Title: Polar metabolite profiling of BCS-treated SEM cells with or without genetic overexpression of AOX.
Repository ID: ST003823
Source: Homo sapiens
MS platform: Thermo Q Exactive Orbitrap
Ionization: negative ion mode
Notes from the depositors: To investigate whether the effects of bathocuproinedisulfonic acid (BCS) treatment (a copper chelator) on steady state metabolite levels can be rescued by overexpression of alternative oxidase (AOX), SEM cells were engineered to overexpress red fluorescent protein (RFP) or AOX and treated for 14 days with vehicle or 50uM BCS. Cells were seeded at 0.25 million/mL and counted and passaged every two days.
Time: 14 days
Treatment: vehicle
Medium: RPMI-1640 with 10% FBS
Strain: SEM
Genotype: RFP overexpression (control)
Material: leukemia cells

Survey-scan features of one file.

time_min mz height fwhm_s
7.34 426.070 2.9e5 2
7.34 115.059 2.7e5 12
7.34 245.015 2.6e5 2
7.34 136.040 2.5e5 62
7.34 178.992 2.3e5 38
7.34 108.003 2.1e5 27
7.34 130.087 2.0e5 6
7.34 183.987 1.7e5 19
7.34 304.067 1.7e5 3
7.34 217.016 1.6e5 12
7.34 151.994 1.4e5 57
7.34 407.027 1.4e5 6
7.34 278.013 1.4e5 6
7.34 305.051 1.2e5 10
7.34 372.025 1.2e5 3
7.34 375.038 1.1e5 3
7.34 156.001 9.8e4 9
7.34 239.140 6.9e4 6
7.36 265.056 1.5e5 11
7.36 608.975 9.3e4 16
7.36 122.991 1.0e6 6
7.36 120.070 9.1e5 9
7.36 105.019 8.1e5 12
7.36 367.006 2.4e5 19
7.36 164.989 2.0e5 21
7.36 277.995 1.7e5 3
7.36 198.986 1.2e5 47
7.39 151.061 2.5e5 13
7.39 122.025 2.1e5 69
7.39 209.003 1.0e5 24
7.39 814.920 8.9e4 6
7.41 87.009 9.9e5 31
7.41 143.108 9.1e5 103
7.41 461.074 8.1e5 18
7.41 129.092 3.1e5 138
7.41 157.087 2.0e5 60
7.41 259.046 1.4e5 45
7.41 182.999 1.4e5 29
7.41 215.020 1.3e5 7
7.41 205.160 1.1e5 35
